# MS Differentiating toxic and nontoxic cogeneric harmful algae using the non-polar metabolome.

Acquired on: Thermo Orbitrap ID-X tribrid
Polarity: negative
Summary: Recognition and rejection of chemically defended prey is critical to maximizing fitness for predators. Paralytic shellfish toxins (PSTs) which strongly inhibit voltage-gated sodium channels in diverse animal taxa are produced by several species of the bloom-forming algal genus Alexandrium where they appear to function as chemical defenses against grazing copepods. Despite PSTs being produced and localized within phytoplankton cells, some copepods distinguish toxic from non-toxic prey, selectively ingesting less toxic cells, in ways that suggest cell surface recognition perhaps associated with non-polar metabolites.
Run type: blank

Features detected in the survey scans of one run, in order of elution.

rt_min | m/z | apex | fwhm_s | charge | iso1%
2.19 | 463.003 | 5.8e4 | 60 | - | -
2.19 | 481.013 | 5.7e4 | 14 | - | -
2.19 | 647.051 | 5.4e4 | 24 | - | -
2.19 | 541.031 | 4.9e4 | 7 | - | -
2.19 | 223.020 | 4.6e4 | 5 | - | -
2.19 | 479.014 | 4.5e4 | 4 | - | -
2.19 | 371.014 | 4.1e4 | 18 | - | -
2.20 | 174.829 | 1.2e5 | 10 | - | -
2.20 | 557.288 | 1.2e5 | 4 | - | -
2.20 | 299.027 | 9.7e4 | 3 | - | -
2.20 | 650.479 | 7.7e4 | 4 | - | -
2.20 | 283.001 | 7.0e4 | 16 | - | -
2.20 | 173.926 | 6.2e4 | 6 | - | -
2.20 | 344.997 | 6.0e4 | 12 | - | -
2.20 | 631.019 | 5.9e4 | 7 | - | -
2.20 | 302.987 | 5.8e4 | 53 | - | -
2.20 | 369.207 | 5.6e4 | 2 | - | -
2.20 | 447.007 | 5.2e4 | 37 | - | -
2.20 | 312.992 | 5.2e4 | 33 | - | -
2.20 | 180.862 | 4.9e4 | 4 | - | -
2.20 | 741.037 | 4.8e4 | 14 | - | -
2.20 | 659.014 | 4.5e4 | 3 | - | -
2.20 | 223.000 | 4.5e4 | 12 | - | -
2.20 | 757.049 | 4.5e4 | 9 | - | -
2.20 | 481.327 | 4.3e4 | 3 | - | -
2.20 | 659.034 | 4.1e4 | 7 | - | -
2.20 | 625.028 | 4.1e4 | 8 | - | -
2.20 | 317.023 | 4.1e4 | 8 | - | -
2.20 | 521.084 | 1.1e5 | 3 | 1 | 39
2.20 | 465.018 | 1.0e5 | 16 | - | -
2.20 | 451.002 | 7.2e4 | 19 | - | -
2.20 | 220.984 | 6.7e4 | 17 | - | -
2.20 | 523.002 | 6.3e4 | 34 | - | -
2.20 | 501.000 | 6.2e4 | 16 | - | -
2.20 | 230.986 | 6.1e4 | 23 | - | -
2.20 | 170.987 | 6.1e4 | 87 | - | -
2.20 | 711.027 | 5.8e4 | 36 | - | -
2.20 | 298.996 | 5.6e4 | 12 | - | -
2.20 | 545.026 | 5.2e4 | 13 | - | -
2.20 | 214.994 | 5.2e4 | 33 | - | -
2.20 | 745.029 | 5.0e4 | 13 | - | -
2.20 | 199.851 | 4.8e4 | 5 | - | -
2.20 | 645.035 | 4.6e4 | 13 | - | -
2.20 | 256.986 | 4.5e4 | 5 | - | -
2.20 | 501.019 | 4.1e4 | 6 | - | -
2.20 | 591.027 | 4.1e4 | 17 | - | -
2.21 | 483.312 | 1.1e5 | 3 | - | -
2.21 | 818.948 | 9.3e4 | 9 | - | -
2.21 | 353.004 | 8.5e4 | 11 | - | -
2.21 | 415.001 | 7.0e4 | 19 | - | -
2.21 | 587.013 | 6.9e4 | 33 | - | -
2.21 | 439.279 | 6.7e4 | 2 | - | -
2.21 | 691.040 | 5.8e4 | 14 | - | -
2.21 | 747.045 | 5.0e4 | 37 | - | -
2.21 | 785.043 | 4.9e4 | 7 | - | -
2.21 | 679.057 | 4.8e4 | 19 | - | -
2.21 | 865.030 | 4.4e4 | 4 | - | -
2.21 | 449.007 | 4.3e4 | 26 | - | -
2.21 | 279.006 | 4.3e4 | 6 | - | -
2.21 | 288.992 | 4.3e4 | 8 | - | -
2.21 | 632.999 | 4.1e4 | 7 | - | -
2.22 | 583.038 | 9.5e4 | 18 | - | -
2.22 | 351.008 | 7.3e4 | 4 | - | -
2.22 | 483.300 | 7.0e4 | 3 | - | -
2.22 | 452.998 | 6.4e4 | 11 | - | -
2.22 | 319.038 | 5.8e4 | 22 | - | -
2.22 | 976.931 | 5.3e4 | 5 | - | -
2.22 | 643.039 | 5.2e4 | 19 | - | -
2.22 | 307.002 | 5.0e4 | 10 | - | -
2.22 | 423.348 | 4.3e4 | 2 | - | -
2.22 | 801.124 | 4.2e4 | 2 | - | -
2.22 | 245.005 | 4.2e4 | 8 | - | -
2.23 | 365.236 | 1.1e5 | 3 | - | -
2.23 | 280.983 | 7.1e4 | 24 | - | -
2.23 | 339.007 | 6.2e4 | 9 | - | -
2.23 | 807.046 | 5.4e4 | 9 | - | -
2.23 | 543.047 | 5.4e4 | 20 | - | -
2.23 | 661.030 | 5.3e4 | 46 | - | -
2.23 | 868.945 | 4.9e4 | 12 | - | -
2.23 | 485.024 | 4.8e4 | 13 | - | -
2.23 | 295.001 | 4.8e4 | 9 | - | -
2.23 | 493.391 | 4.7e4 | 6 | - | -
2.23 | 677.025 | 4.7e4 | 10 | - | -
2.23 | 297.244 | 4.4e4 | 6 | - | -
2.23 | 508.167 | 4.3e4 | 2 | - | -
2.23 | 515.052 | 4.2e4 | 11 | - | -
2.24 | 425.270 | 1.0e5 | 4 | - | -
2.24 | 467.375 | 7.8e4 | 7 | - | -
2.24 | 320.998 | 7.7e4 | 39 | - | -
2.24 | 386.989 | 6.4e4 | 20 | - | -
2.24 | 230.989 | 5.3e4 | 24 | - | -
2.24 | 678.846 | 5.3e4 | 2 | - | -
2.24 | 713.023 | 5.1e4 | 6 | - | -
2.24 | 182.989 | 4.8e4 | 7 | - | -
2.24 | 542.278 | 4.3e4 | 4 | - | -
2.24 | 676.848 | 4.2e4 | 3 | - | -
2.24 | 525.281 | 4.0e4 | 2 | - | -
2.25 | 693.134 | 6.0e4 | 2 | - | -
2.25 | 223.029 | 5.7e4 | 7 | - | -
2.25 | 1044.935 | 5.3e4 | 4 | - | -
2.25 | 664.063 | 5.2e4 | 2 | - | -
2.25 | 424.276 | 5.0e4 | 3 | - | -
2.26 | 313.079 | 8.7e4 | 4 | - | -
2.26 | 548.283 | 8.1e4 | 3 | - | -
2.26 | 607.136 | 7.7e4 | 2 | - | -
2.26 | 365.004 | 7.4e4 | 15 | - | -
2.26 | 547.022 | 7.1e4 | 17 | - | -
2.26 | 240.991 | 5.1e4 | 24 | - | -
2.26 | 465.055 | 5.0e4 | 7 | - | -
2.26 | 463.022 | 4.9e4 | 7 | - | -
2.26 | 725.043 | 4.6e4 | 47 | - | -
2.26 | 367.002 | 4.4e4 | 8 | - | -
2.26 | 337.009 | 4.1e4 | 5 | - | -
2.27 | 434.305 | 1.2e5 | 4 | - | -
2.27 | 478.391 | 6.7e4 | 3 | - | -
2.27 | 238.995 | 5.2e4 | 26 | - | -
2.27 | 495.009 | 4.4e4 | 14 | - | -
2.27 | 751.020 | 4.3e4 | 12 | - | -
2.27 | 583.001 | 4.2e4 | 6 | - | -
2.28 | 227.129 | 8.9e4 | 4 | - | -
2.28 | 537.285 | 7.1e4 | 3 | - | -
2.28 | 633.035 | 7.1e4 | 42 | - | -
2.28 | 383.014 | 6.4e4 | 8 | - | -
2.28 | 605.004 | 4.7e4 | 12 | - | -
2.28 | 231.005 | 4.5e4 | 9 | - | -
2.28 | 659.014 | 4.3e4 | 5 | - | -
2.28 | 316.986 | 4.2e4 | 22 | - | -
2.28 | 645.018 | 4.2e4 | 8 | - | -
2.28 | 235.000 | 4.1e4 | 6 | - | -
2.28 | 550.280 | 4.0e4 | 3 | - | -
2.29 | 549.323 | 8.4e4 | 3 | - | -
2.29 | 663.299 | 6.5e4 | 3 | - | -
2.29 | 409.263 | 6.4e4 | 3 | - | -
2.29 | 382.995 | 5.9e4 | 20 | - | -
2.29 | 517.011 | 5.6e4 | 22 | - | -
2.29 | 430.996 | 5.0e4 | 41 | - | -
2.29 | 262.995 | 4.3e4 | 6 | - | -
2.30 | 545.230 | 1.0e5 | 3 | - | -
2.30 | 503.317 | 5.9e4 | 3 | - | -
2.30 | 593.082 | 5.1e4 | 11 | - | -
2.30 | 264.991 | 5.0e4 | 38 | - | -
2.30 | 727.039 | 4.3e4 | 7 | - | -
2.31 | 356.129 | 8.6e4 | 2 | - | -
2.31 | 266.987 | 5.2e4 | 20 | - | -
2.31 | 1081.703 | 4.0e4 | 3 | - | -
2.32 | 451.039 | 9.9e4 | 39 | - | -
2.32 | 561.273 | 9.7e4 | 3 | - | -
2.32 | 567.088 | 9.6e4 | 5 | 1 | 41
2.32 | 539.300 | 9.5e4 | 2 | - | -
2.32 | 418.996 | 6.3e4 | 52 | - | -
2.32 | 437.258 | 6.1e4 | 4 | - | -
2.32 | 318.982 | 5.8e4 | 18 | - | -
2.32 | 272.997 | 5.6e4 | 8 | - | -
2.32 | 372.124 | 5.6e4 | 3 | - | -
2.32 | 286.993 | 5.6e4 | 22 | - | -
2.32 | 511.041 | 5.5e4 | 17 | - | -
2.32 | 301.012 | 4.8e4 | 11 | - | -
2.32 | 232.985 | 4.7e4 | 9 | - | -
2.32 | 200.998 | 4.7e4 | 24 | - | -
2.32 | 400.985 | 4.5e4 | 10 | - | -
2.32 | 464.998 | 4.5e4 | 4 | - | -
2.32 | 333.229 | 4.4e4 | 2 | - | -
2.32 | 563.015 | 4.2e4 | 21 | - | -
2.32 | 731.014 | 4.1e4 | 4 | - | -
2.32 | 559.020 | 4.1e4 | 8 | - | -
2.33 | 218.988 | 7.7e4 | 6 | - | -
2.33 | 703.331 | 7.6e4 | 3 | - | -
2.33 | 370.994 | 7.2e4 | 24 | - | -
2.33 | 377.282 | 6.8e4 | 2 | - | -
2.33 | 1094.932 | 6.2e4 | 6 | - | -
2.33 | 613.029 | 6.2e4 | 21 | - | -
2.33 | 501.000 | 6.2e4 | 8 | - | -
2.33 | 993.650 | 5.5e4 | 4 | - | -
2.33 | 389.005 | 5.0e4 | 14 | - | -
2.33 | 747.008 | 4.2e4 | 6 | - | -
2.33 | 439.284 | 9.0e4 | 4 | - | -
2.33 | 223.020 | 6.3e4 | 13 | - | -
2.33 | 413.005 | 5.0e4 | 4 | - | -
2.33 | 397.030 | 4.7e4 | 14 | - | -
2.33 | 361.009 | 4.1e4 | 14 | - | -
2.33 | 431.015 | 4.1e4 | 5 | - | -
2.33 | 1037.676 | 4.1e4 | 3 | - | -
2.34 | 294.950 | 1.0e5 | 3 | - | -
2.34 | 428.187 | 6.6e4 | 3 | - | -
2.34 | 449.364 | 6.0e4 | 4 | - | -
2.34 | 247.000 | 5.8e4 | 34 | - | -
2.34 | 453.290 | 5.1e4 | 3 | - | -
2.34 | 348.992 | 5.0e4 | 5 | - | -
2.34 | 863.483 | 4.4e4 | 3 | - | -
2.34 | 331.002 | 4.4e4 | 11 | - | -
2.34 | 334.994 | 4.3e4 | 3 | - | -
2.34 | 399.008 | 4.3e4 | 16 | - | -
2.34 | 1088.957 | 4.2e4 | 3 | - | -
2.35 | 554.137 | 1.2e5 | 4 | - | -
2.35 | 412.192 | 1.2e5 | 3 | - | -
2.35 | 817.545 | 1.1e5 | 4 | 1 | 41
2.35 | 731.157 | 1.1e5 | 3 | - | -
2.35 | 337.029 | 1.0e5 | 18 | - | -
2.35 | 345.104 | 9.5e4 | 7 | - | -
2.35 | 861.571 | 9.4e4 | 4 | - | -
